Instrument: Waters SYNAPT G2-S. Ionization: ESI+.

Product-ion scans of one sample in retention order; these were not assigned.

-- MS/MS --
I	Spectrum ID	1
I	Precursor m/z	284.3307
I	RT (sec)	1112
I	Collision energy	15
mz	Rel. Int.
53.905	14
150.101	17
181.084	31
193.240	27
195.929	17
197.043	18
209.041	18
211.102	17
224.068	20
240.226	60
240.237	28
246.750	19
253.069	67
262.939	21
266.253	20
267.210	40
268.299	22
284.332	999

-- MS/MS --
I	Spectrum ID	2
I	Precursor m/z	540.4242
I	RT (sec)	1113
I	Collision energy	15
mz	Rel. Int.
102.092	195
174.921	210
187.867	174
217.933	125
279.040	165
283.263	999
284.261	93
293.943	93
300.227	95
326.181	95
340.320	889
341.327	120
416.138	93
431.794	123
511.082	131
511.403	95
536.174	102
540.416	202

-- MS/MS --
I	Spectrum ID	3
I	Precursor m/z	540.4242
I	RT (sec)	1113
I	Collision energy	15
mz	Rel. Int.
72.054	107
102.093	180
128.108	89
183.205	97
201.164	86
227.198	135
241.143	134
283.262	999
283.270	192
284.269	103
340.321	735
340.332	126
341.319	270
341.329	124
394.349	99
479.352	107
521.390	137
540.427	433

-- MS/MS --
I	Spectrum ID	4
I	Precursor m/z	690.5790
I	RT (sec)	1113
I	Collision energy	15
mz	Rel. Int.
123.115	413
135.080	488
151.076	560
177.090	999
178.094	394
191.108	767
205.120	423
232.127	380
245.154	860
413.309	366
425.701	538
448.695	402
497.478	359
518.443	344
619.586	380
627.199	538
658.299	538
673.747	373

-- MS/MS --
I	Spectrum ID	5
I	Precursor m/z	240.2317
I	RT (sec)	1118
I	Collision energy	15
mz	Rel. Int.
100.076	999
123.075	799
123.116	549
133.068	575
135.092	899
169.031	549
172.886	899
182.074	549
184.204	416
202.761	524
225.034	375
234.771	400
240.230	979

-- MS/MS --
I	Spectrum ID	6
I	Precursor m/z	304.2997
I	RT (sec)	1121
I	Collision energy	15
mz	Rel. Int.
91.053	840
91.057	869
112.923	635
116.098	606
144.058	523
160.163	491
165.108	557
189.931	573
206.914	524
230.019	508
231.173	704
264.090	786
274.886	540
283.182	999
289.140	491
293.049	540
294.824	835
304.300	786

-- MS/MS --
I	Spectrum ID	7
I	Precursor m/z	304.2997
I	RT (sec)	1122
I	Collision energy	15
mz	Rel. Int.
91.054	311
91.057	464
95.060	476
119.870	357
128.943	523
166.064	951
196.934	975
212.235	357
245.045	333
250.870	357
258.035	357
260.793	357
287.690	380
291.134	571
304.304	999

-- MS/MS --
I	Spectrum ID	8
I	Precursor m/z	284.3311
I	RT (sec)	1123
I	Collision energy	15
mz	Rel. Int.
54.013	57
54.963	38
95.023	52
166.889	77
170.033	37
209.042	50
214.177	91
220.014	43
225.251	45
237.219	45
239.216	38
254.286	42
254.736	38
265.972	69
268.086	38
269.311	57
274.095	47
284.331	999

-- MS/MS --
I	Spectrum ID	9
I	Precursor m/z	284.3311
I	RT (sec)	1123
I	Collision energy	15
mz	Rel. Int.
111.078	19
117.069	18
117.144	13
119.088	27
129.047	14
145.088	15
158.065	16
160.114	22
184.035	26
184.091	15
187.076	22
216.083	22
229.132	14
230.950	16
239.177	13
240.234	16
273.926	12
284.330	999

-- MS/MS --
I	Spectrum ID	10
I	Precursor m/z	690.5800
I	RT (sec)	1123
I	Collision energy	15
mz	Rel. Int.
107.086	779
115.054	499
149.134	522
149.831	809
177.090	999
185.097	469
187.113	478
192.110	530
203.107	530
240.827	537
333.810	454
413.359	454
508.398	582
538.101	492
559.207	590
619.329	499
671.221	537
673.548	552

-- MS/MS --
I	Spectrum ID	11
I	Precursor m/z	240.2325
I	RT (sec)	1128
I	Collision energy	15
mz	Rel. Int.
50.074	291
58.919	210
75.954	253
80.979	216
128.062	277
137.047	253
144.119	246
160.191	283
162.110	216
171.175	222
187.834	246
191.823	333
192.122	216
194.885	296
210.152	314
219.748	216
233.894	333
240.236	999

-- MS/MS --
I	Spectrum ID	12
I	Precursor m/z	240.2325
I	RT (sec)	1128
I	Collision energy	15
mz	Rel. Int.
58.067	255
122.059	195
133.103	415
136.988	246
144.082	310
161.047	285
163.809	480
172.116	246
184.932	337
197.038	195
199.099	270
213.037	208
214.875	195
214.986	234
229.258	428
236.128	610
240.229	999

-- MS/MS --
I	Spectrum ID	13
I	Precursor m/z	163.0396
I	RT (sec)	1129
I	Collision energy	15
mz	Rel. Int.
64.978	659
66.037	680
71.922	383
73.043	595
86.881	574
87.089	404
89.972	893
92.933	680
95.859	489
101.141	550
126.870	446
138.039	525
139.110	850
139.138	446
145.078	532
147.054	532
153.110	635
159.989	999

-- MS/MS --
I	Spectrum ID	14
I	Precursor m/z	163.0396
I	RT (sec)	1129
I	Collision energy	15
mz	Rel. Int.
93.040	652
105.034	571
118.935	629
134.074	856
134.891	306
134.908	306
135.031	387
163.039	999

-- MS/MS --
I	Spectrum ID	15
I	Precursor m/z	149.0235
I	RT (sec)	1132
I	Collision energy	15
mz	Rel. Int.
65.885	999
91.761	674
106.241	564
126.950	417
134.062	874

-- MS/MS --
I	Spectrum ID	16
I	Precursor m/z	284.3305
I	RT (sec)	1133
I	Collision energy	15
mz	Rel. Int.
105.069	28
107.087	52
112.077	21
147.078	57
160.106	31
180.082	38
184.034	22
186.186	33
191.933	22
211.049	21
218.000	26
225.111	27
227.764	24
230.104	27
242.930	33
268.135	29
284.328	552
284.334	999

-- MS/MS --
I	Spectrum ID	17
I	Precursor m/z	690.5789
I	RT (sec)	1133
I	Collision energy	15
mz	Rel. Int.
60.032	575
135.118	575
149.133	895
151.078	613
159.081	665
175.110	782
191.108	556
203.110	703
228.739	942
259.172	688
271.757	556
285.304	999
331.398	744
364.308	763
427.770	820
579.384	575
584.082	622
626.436	650

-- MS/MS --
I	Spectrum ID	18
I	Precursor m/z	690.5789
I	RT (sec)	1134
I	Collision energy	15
mz	Rel. Int.
81.070	722
95.085	668
121.103	668
135.113	432
137.137	338
151.075	999
153.091	385
177.091	788
189.127	615
191.107	736
203.109	351
229.161	385
291.245	378
385.312	371
392.155	405
400.824	412
643.689	351
688.264	412

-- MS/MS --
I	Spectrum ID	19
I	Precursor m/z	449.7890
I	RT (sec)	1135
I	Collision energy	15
mz	Rel. Int.
61.953	524
86.062	753
140.915	594
162.094	594
185.898	695
206.759	622
210.969	709
228.071	709
281.321	999
287.834	637
321.314	536
379.266	622
405.003	840
411.864	796
414.445	709
423.809	594
432.039	579
443.310	739

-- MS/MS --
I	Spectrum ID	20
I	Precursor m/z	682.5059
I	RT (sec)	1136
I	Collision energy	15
mz	Rel. Int.
97.100	105
259.722	176
273.861	88
274.995	153
281.049	113
309.274	719
309.280	999
309.908	96
310.281	367
335.338	96
381.436	92
520.370	117
529.710	124
623.478	98
623.844	90
636.314	117
666.487	148
666.629	94

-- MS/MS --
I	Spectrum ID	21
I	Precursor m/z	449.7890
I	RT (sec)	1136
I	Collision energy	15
mz	Rel. Int.
67.052	551
71.929	775
93.073	827
100.980	551
118.072	344
129.069	497
149.025	999
189.088	568
195.080	672
210.950	706
227.204	964
312.804	517
345.766	344
359.791	740
362.183	344
384.421	500
394.883	431
405.207	344

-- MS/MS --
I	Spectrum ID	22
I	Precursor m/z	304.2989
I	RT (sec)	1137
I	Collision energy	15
mz	Rel. Int.
57.071	181
91.055	446
92.050	425
111.091	413
139.057	510
147.955	308
165.921	308
184.088	319
196.059	319
203.087	839
210.086	436
210.920	308
212.240	521
215.133	266
234.942	414
235.066	478
296.731	266
304.299	999

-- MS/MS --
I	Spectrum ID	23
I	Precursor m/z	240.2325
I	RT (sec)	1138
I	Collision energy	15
mz	Rel. Int.
80.050	476
95.087	384
97.077	369
153.073	584
158.946	304
209.014	246
240.233	999

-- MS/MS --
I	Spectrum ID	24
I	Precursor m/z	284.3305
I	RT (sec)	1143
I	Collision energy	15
mz	Rel. Int.
61.921	39
83.050	41
118.985	41
126.832	51
144.053	45
157.890	42
159.153	37
178.918	77
190.785	41
200.882	40
202.031	50
213.192	61
237.814	42
240.225	51
247.975	46
249.763	41
261.931	44
284.332	999

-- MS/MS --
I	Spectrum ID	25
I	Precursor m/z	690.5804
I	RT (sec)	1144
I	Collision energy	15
mz	Rel. Int.
67.055	525
91.056	395
135.116	739
151.075	390
153.097	620
167.130	467
173.096	610
174.225	421
191.108	999
198.130	629
203.109	399
205.122	720
381.280	583
401.116	532
410.964	409
469.943	421
662.601	383
673.558	636

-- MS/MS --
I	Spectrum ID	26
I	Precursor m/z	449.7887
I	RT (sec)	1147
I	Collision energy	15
mz	Rel. Int.
58.005	544
111.932	365
132.057	317
145.065	495
162.947	376
239.810	376
261.225	326
283.266	583
334.001	326
359.671	475
362.770	356
378.450	326
382.666	326
394.878	574
396.101	613
405.203	396
413.430	999
440.167	346

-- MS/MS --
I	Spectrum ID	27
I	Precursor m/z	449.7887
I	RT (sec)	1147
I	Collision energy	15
mz	Rel. Int.
83.086	645
93.046	395
129.131	458
137.061	416
151.068	958
173.099	395
187.981	791
191.189	853
283.267	770
349.414	541
354.817	479
376.816	728
378.665	999
384.956	395
419.362	666
437.112	395
445.294	833
448.009	666

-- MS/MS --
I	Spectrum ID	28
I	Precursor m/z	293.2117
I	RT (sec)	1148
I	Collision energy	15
mz	Rel. Int.
74.070	112
98.941	130
108.028	106
114.020	210
124.932	112
145.877	115
158.881	171
186.112	127
200.255	174
210.057	94
213.167	94
228.953	97
237.961	106
248.987	183
267.086	150
287.341	165
287.700	198
293.210	999

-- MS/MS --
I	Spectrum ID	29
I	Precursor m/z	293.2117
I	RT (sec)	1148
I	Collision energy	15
mz	Rel. Int.
109.058	99
121.068	97
133.104	34
134.161	83
137.924	77
148.036	36
150.144	44
160.917	46
177.161	63
184.175	103
199.931	44
204.042	38
213.041	58
223.055	40
248.989	123
251.006	40
279.856	34
293.213	999

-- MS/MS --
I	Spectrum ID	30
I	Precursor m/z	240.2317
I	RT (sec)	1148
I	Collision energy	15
mz	Rel. Int.
51.072	121
53.040	131
81.897	93
88.060	596
105.044	95
113.924	145
116.102	179
119.151	100
127.081	103
127.964	155
133.100	193
153.985	103
155.060	79
156.917	100
157.190	169
167.941	124
185.952	183
240.235	999
